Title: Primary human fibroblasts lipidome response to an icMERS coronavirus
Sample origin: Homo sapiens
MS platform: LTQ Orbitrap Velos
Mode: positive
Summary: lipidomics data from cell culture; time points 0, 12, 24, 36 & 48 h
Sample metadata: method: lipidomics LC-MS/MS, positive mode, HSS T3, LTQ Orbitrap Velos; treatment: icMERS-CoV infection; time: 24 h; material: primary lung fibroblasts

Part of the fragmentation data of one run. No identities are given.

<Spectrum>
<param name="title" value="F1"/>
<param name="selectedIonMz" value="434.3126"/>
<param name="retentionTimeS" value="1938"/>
<Mz>148.9997 150.1146 218.0826 240.1925 294.1579 304.0295 308.3540 309.2659 311.3072 319.3628 321.0973 323.0450 324.9114 347.2081 362.4107 363.3438 364.3600 374.2939 376.4424 379.3341 388.4196 389.3514 390.4272 392.2229 393.2459 399.3984 416.4576 417.4337</Mz>
<intensity>10 24 5 6 5 5 4 6 9 5 5 15 11 5 9 22 4 13 17 5 7 11 68 8 12 7 49 100</intensity>
</Spectrum>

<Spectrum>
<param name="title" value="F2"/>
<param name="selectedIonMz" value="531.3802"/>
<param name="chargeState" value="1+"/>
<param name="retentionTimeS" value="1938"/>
<Mz>140.1043 164.9209 209.1288 292.2022 293.2052 307.1083 363.1680 419.1987 446.3690 447.3562 448.3584 456.3576 457.3599 475.2614 512.4207 513.4250 516.4041</Mz>
<intensity>3 5 8 100 21 4 15 52 3 6 3 11 4 13 31 19 9</intensity>
</Spectrum>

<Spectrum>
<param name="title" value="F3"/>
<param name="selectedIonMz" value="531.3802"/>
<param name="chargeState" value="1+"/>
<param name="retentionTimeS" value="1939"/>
<Mz>140.1225 292.1745 293.1837 414.3436 419.2849 443.4193 446.3647 447.5222 448.4907 456.2913 471.4633 472.5148 473.5120 475.3387 495.6928 512.5152 513.4730 516.5327 522.4355</Mz>
<intensity>5 27 12 5 13 3 4 2 2 5 5 2 3 100 2 30 32 9 2</intensity>
</Spectrum>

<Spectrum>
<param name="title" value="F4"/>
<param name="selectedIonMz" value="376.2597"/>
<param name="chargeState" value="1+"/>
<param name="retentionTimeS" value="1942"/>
<Mz>100.9193 113.0761 119.0602 131.0726 148.1875 153.0275 230.0480 249.1867 259.2781 261.2609 264.2800 271.1005 276.2558 277.2117 281.1149 289.2321 293.2766 295.1687 302.2701 313.2545 318.2937 331.2463 341.3064 348.2384 357.2639 358.2520 359.3736 360.2722</Mz>
<intensity>11 7 8 10 9 10 10 11 10 8 9 13 9 10 9 17 9 10 38 18 15 27 12 14 35 100 86 10</intensity>
</Spectrum>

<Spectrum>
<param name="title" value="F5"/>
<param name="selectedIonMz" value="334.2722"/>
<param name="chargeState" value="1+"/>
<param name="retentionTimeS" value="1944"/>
<Mz>88.0867 114.9598 135.9782 139.1152 147.0747 161.1472 171.0667 186.0682 212.2210 215.0852 217.0772 222.0641 236.2986 259.2539 264.1396 274.1733 278.2463 289.2418 299.2874 302.1521 316.7233 318.3426</Mz>
<intensity>8 5 10 21 11 7 8 16 16 18 14 45 17 38 36 44 19 34 25 28 100 17</intensity>
</Spectrum>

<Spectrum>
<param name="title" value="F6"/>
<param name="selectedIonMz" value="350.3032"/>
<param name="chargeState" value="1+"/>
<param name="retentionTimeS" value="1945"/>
<Mz>91.8857 116.0899 155.9971 174.0459 179.1669 207.8835 283.7215 293.7652 320.2923 350.3084</Mz>
<intensity>3 3 3 4 3 3 3 3 100 84</intensity>
</Spectrum>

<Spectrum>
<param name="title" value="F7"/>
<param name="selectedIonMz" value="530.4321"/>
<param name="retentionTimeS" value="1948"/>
<Mz>140.0732 185.1010 233.0950 292.2560 293.1599 299.2608 383.3914 389.3973 393.4525 399.8291 413.3204 414.3932 438.3878 444.6644 445.3232 446.2806 447.4704 448.4992 456.4146 457.5025 470.2841 471.3238 472.4658 485.5610 494.7530 495.5999 512.4467 513.5871</Mz>
<intensity>35 4 4 60 17 5 14 4 7 7 100 5 4 4 24 7 17 6 5 6 8 13 15 10 8 7 86 41</intensity>
</Spectrum>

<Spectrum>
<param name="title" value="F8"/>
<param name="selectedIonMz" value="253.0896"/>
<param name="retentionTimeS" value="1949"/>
<Mz>59.0719 80.9633 86.9988 99.0441 123.0204 125.1150 131.0715 138.0995 141.1663 155.1188 159.0397 174.9606 193.1994 194.1876 195.1427 195.8962 197.1636 207.0898 209.1266 211.0365 217.2662 225.1955 226.8560 235.2455 236.0793</Mz>
<intensity>9 3 6 3 8 7 4 2 6 9 2 4 8 2 35 6 11 16 8 19 8 7 3 100 14</intensity>
</Spectrum>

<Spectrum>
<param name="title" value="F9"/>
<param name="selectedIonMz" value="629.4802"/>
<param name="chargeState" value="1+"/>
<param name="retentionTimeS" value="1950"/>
<Mz>238.1579 279.2582 355.4277 356.3005 384.4351 395.3573 396.4485 413.4348 440.4406 454.2711 458.4782 467.4576 508.4363 518.8494 530.6660 544.4579 545.4681 548.7560 566.5269 569.5298 571.4824 573.7587 584.0189 585.5967 593.3862 611.6321 612.5792 620.2066</Mz>
<intensity>25 14 26 60 12 15 30 12 22 100 13 33 16 11 51 27 20 13 17 30 41 19 12 16 18 88 98 11</intensity>
</Spectrum>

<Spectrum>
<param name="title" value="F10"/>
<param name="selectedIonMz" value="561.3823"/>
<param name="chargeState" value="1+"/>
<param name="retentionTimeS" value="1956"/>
<Mz>199.0665 267.2412 293.0097 323.0775 341.2753 361.2810 369.1651 387.3391 401.3945 416.4066 428.4262 439.2868 461.3159 476.2829 477.4168 486.2661 501.5535 502.4889 503.3824 504.3491 516.7767 517.8311 525.8405 532.3408 543.3649 544.3867 550.4672 552.0119</Mz>
<intensity>7 8 7 8 6 12 8 6 10 11 6 8 7 7 12 6 28 18 32 6 6 10 16 9 100 27 11 7</intensity>
</Spectrum>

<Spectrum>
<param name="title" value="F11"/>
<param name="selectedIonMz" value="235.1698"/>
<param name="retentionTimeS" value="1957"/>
<Mz>82.9413 118.0456 121.1185 137.1206 151.1035 162.1064 163.1047 179.0932 189.1992 193.1327 194.1602 217.1772</Mz>
<intensity>2 100 3 9 5 2 7 11 8 17 5 36</intensity>
</Spectrum>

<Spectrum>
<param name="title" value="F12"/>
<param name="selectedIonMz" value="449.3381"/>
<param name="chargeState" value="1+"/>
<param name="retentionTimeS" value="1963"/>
<Mz>123.0470 136.9130 149.0786 151.0386 155.1209 171.1482 277.2183 287.2552 305.2078 306.3098 323.2883 351.3078 363.3210 365.4065 375.3481 376.3097 377.4016 389.4312 390.4319 391.4573 392.2988 393.2567 404.4527 407.4354 413.4676 431.4668 432.3050 433.3149</Mz>
<intensity>7 9 3 4 3 3 3 3 3 4 3 4 4 5 14 7 3 19 4 17 5 21 4 3 11 100 16 4</intensity>
</Spectrum>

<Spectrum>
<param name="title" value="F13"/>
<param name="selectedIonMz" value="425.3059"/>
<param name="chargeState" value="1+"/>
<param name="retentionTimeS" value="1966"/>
<Mz>123.0757 149.0406 151.1590 211.1578 219.2076 225.2318 233.0970 245.2050 267.2287 271.1338 295.2462 301.2539 309.2809 313.3071 321.2930 323.3063 337.8527 339.2770 341.3368 365.3391 369.2694 370.3330 383.3388 389.2970 402.9966 406.6940 407.4908 408.3781</Mz>
<intensity>2 3 4 3 4 4 5 4 7 3 2 4 4 11 3 9 3 3 39 7 100 7 5 5 2 2 33 11</intensity>
</Spectrum>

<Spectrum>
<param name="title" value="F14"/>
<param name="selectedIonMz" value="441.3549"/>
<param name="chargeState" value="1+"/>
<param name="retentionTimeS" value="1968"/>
<Mz>101.0579 173.1295 195.1469 203.1885 213.1535 245.2419 269.2922 273.1109 283.2747 287.1909 291.2914 296.2478 315.3391 329.1954 339.4028 343.3508 353.1534 357.3261 381.2081 385.4478 386.4467 395.4332 396.4373 399.2910 409.3683 423.4700 432.7572 433.4373</Mz>
<intensity>4 4 7 11 4 5 9 8 8 5 5 7 19 14 7 15 5 8 42 28 10 13 7 18 8 100 10 9</intensity>
</Spectrum>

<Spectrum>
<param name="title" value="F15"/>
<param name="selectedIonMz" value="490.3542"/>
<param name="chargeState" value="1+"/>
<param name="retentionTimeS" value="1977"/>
<Mz>329.2741 426.4806 431.5295 445.4901 448.0168 454.4337 455.4546 472.4858 473.4142 481.6948</Mz>
<intensity>13 2 3 3 3 3 23 18 100 4</intensity>
</Spectrum>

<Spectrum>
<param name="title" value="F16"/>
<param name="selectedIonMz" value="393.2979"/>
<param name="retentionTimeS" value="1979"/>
<Mz>72.0847 95.0677 111.0775 113.1133 123.0946 125.0682 137.1572 148.9816 150.0324 151.0187 165.1777 167.1043 168.0533 168.9874 211.0798 262.3109 263.1533 279.3222 280.2231 281.2206 333.2964 335.3933 337.3938 343.4261 351.3947 357.4349 376.3990 384.9911</Mz>
<intensity>7 6 9 24 12 12 15 60 41 36 9 9 7 12 9 8 20 12 38 100 11 41 6 6 7 16 91 8</intensity>
</Spectrum>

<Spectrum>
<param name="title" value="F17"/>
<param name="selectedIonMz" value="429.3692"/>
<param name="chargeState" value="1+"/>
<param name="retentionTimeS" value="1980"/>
<Mz>149.1426 187.2359 209.0690 237.1631 259.1685 285.2603 297.3418 303.3346 317.3144 318.9511 319.8487 340.3668 341.1404 342.1102 344.3351 359.0233 367.2319 369.1883 370.1742 371.1966 373.3673 384.4062 387.4111 388.2409 394.3138 397.3345 401.9319 411.4540</Mz>
<intensity>7 4 10 4 6 10 9 5 13 42 5 8 77 8 7 24 11 13 7 40 25 5 8 11 6 5 21 100</intensity>
</Spectrum>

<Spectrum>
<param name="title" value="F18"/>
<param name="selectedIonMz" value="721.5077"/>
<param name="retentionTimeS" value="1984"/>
<Mz>164.8487 184.0539 184.9859 201.1419 284.1888 381.3737 421.3486 429.3019 449.3678 464.4376 485.1582 512.1044 535.4897 597.5204 599.0256 603.6609 623.7957 632.1763 637.4115 650.1976 661.1514 661.8597 663.5028 677.5205 690.4947 702.7020 703.6381 704.5593</Mz>
<intensity>13 60 17 16 13 14 36 19 17 12 17 23 23 26 24 14 33 19 13 12 11 26 100 14 29 29 39 29</intensity>
</Spectrum>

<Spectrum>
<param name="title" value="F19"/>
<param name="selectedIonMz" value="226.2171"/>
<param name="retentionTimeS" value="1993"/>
<Mz>85.0320 123.0361 124.9812 142.0874 145.0100 156.1261 166.0938 167.0742 183.9911 208.1965 209.2284</Mz>
<intensity>10 9 5 13 13 3 100 28 8 77 37</intensity>
</Spectrum>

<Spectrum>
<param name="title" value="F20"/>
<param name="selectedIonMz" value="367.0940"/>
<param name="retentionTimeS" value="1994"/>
<Mz>95.0849 97.1010 109.1011 111.1163 112.0881 123.1160 128.9516 153.8866 182.8841 184.1745 185.0948 225.1513 345.9780 349.3261</Mz>
<intensity>46 100 95 76 30 42 33 37 32 31 31 54 36 39</intensity>
</Spectrum>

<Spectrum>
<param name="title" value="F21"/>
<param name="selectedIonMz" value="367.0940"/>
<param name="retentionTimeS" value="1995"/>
<Mz>95.0886 111.1528 123.0636 125.0937 151.1108 165.0999 167.0928 183.1265 226.1252 241.2350 254.1975 268.2658 269.3290 279.1214 293.3213 307.1506 307.8183 309.0677 310.3059 311.2838 321.3556 323.2816 325.3496 331.3411 339.2570 340.1340 348.3168 349.3448</Mz>
<intensity>4 4 5 4 4 4 5 4 5 7 4 6 5 5 7 10 5 55 4 6 6 7 6 16 9 11 12 100</intensity>
</Spectrum>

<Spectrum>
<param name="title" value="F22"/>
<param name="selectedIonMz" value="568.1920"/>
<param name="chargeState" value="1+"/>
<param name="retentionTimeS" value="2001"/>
<Mz>202.0397 367.4316 371.1425 383.7632 406.0067 416.4330 429.3954 436.9060 441.4803 463.5236 483.1514 487.4114 491.5069 494.6625 503.0549 507.5354 508.5999 509.7104 510.5301 512.3217 515.6107 519.2078 523.5840 533.5934 549.5379 550.6518 551.5940 560.6169</Mz>
<intensity>3 3 37 5 3 3 4 3 2 3 3 3 3 5 4 8 12 6 3 2 6 100 11 5 7 24 26 9</intensity>
</Spectrum>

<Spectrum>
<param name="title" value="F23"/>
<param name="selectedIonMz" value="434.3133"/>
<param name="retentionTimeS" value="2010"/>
<Mz>119.0959 123.1647 148.9997 154.1357 169.1672 192.1076 227.0702 238.2036 280.2819 294.2074 300.6784 309.2495 314.1770 321.1153 323.1535 324.1553 325.1477 334.2833 345.2312 361.2629 374.3084 376.4030 389.3068 391.3026 408.0132 416.3216 417.4606 424.8058</Mz>
<intensity>16 7 9 9 9 10 11 8 10 19 10 8 11 18 35 10 9 7 8 16 8 54 26 14 7 100 80 9</intensity>
</Spectrum>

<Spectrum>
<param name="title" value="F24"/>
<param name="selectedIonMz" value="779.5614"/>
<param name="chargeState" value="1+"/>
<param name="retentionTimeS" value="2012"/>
<Mz>259.2289 352.3542 379.7364 382.4077 419.4833 517.6673 520.8576 530.1012 557.5284 581.8945 594.6730 596.5745 636.7064 638.5156 654.7557 655.8015 668.5931 681.6820 692.6434 694.4205 695.2892 719.6541 720.5275 721.9775 742.5921 743.6738 749.8407 761.9830</Mz>
<intensity>11 15 34 11 13 13 10 16 21 21 18 13 11 14 14 45 25 13 22 28 10 11 40 69 11 15 21 100</intensity>
</Spectrum>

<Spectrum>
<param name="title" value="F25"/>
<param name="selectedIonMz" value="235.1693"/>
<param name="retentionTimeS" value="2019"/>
<Mz>95.0084 118.1432 123.1057 151.1751 175.1365 177.1325 179.1296 189.1009 193.1405 194.0541 207.2173 210.8646 219.0926</Mz>
<intensity>3 100 4 5 6 5 13 10 3 3 3 2 7</intensity>
</Spectrum>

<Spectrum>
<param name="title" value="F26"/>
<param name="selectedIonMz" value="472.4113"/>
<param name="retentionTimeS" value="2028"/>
<Mz>160.9301 257.2838 262.1796 268.2163 326.3560 352.0184 356.3997 375.2752 387.3210 388.1121 391.2782 394.8215 398.3874 402.4347 409.4516 412.4389 414.4383 417.3785 427.2307 427.8651 430.3340 436.4744 437.4035 444.4995 454.1589 454.8367 455.4849 456.3813</Mz>
<intensity>13 13 14 19 13 18 17 18 37 13 12 17 20 13 26 46 47 36 20 24 39 46 43 14 67 32 100 24</intensity>
</Spectrum>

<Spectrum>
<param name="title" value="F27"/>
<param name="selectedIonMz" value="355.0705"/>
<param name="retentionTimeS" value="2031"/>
<Mz>97.1046 103.1059 110.1468 151.0297 153.1419 154.1245 203.2087 208.2477 222.2789 229.2834 242.1685 243.1644 244.1577 254.0065 267.0467 269.0226 275.1953 281.2499 285.0871 291.2735 299.2335 306.3679 308.7342 313.2713 324.3396 336.6923 337.3266 338.3612</Mz>
<intensity>6 13 6 6 9 11 7 7 7 12 7 7 6 21 100 11 6 27 69 7 39 8 6 15 32 32 74 12</intensity>
</Spectrum>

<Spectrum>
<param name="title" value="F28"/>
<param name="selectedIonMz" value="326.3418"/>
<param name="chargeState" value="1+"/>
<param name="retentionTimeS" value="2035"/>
<Mz>74.0729 85.0602 87.9627 105.0834 113.0760 123.0856 133.1430 137.0661 154.1020 175.0404 177.0610 195.0591 197.0084 205.1460 211.1124 223.1913 235.2520 239.1544 251.0670 257.1748 267.0924 283.0434 285.2362 292.2765 295.3671 297.1243 299.1956 309.3172</Mz>
<intensity>5 5 4 3 6 3 6 6 3 19 3 4 4 8 4 4 5 9 100 4 15 3 9 3 8 3 7 18</intensity>
</Spectrum>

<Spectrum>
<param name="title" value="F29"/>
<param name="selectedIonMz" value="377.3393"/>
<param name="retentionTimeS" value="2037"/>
<Mz>89.0959 97.0891 113.0885 123.1373 135.0964 137.0958 165.1687 173.0369 177.2080 191.2349 195.2046 203.1857 209.2157 221.1521 233.1283 237.2693 249.2725 271.2849 279.2666 290.2491 317.1195 318.7596 321.3867 342.3889 345.4232 359.4370 360.4027 369.7044</Mz>
<intensity>5 6 9 5 6 8 7 8 12 8 29 4 10 13 4 8 4 10 14 5 8 11 21 9 10 100 10 7</intensity>
</Spectrum>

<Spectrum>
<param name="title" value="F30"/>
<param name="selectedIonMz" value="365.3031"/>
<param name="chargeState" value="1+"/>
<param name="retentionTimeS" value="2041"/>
<Mz>95.0851 97.1012 109.1010 121.1021 123.1172 133.0316 139.9690 179.1447 203.0528 259.7109 278.8360 290.6956 307.6812 326.0760 365.3044</Mz>
<intensity>5 4 8 3 6 2 2 3 6 2 2 2 2 3 100</intensity>
</Spectrum>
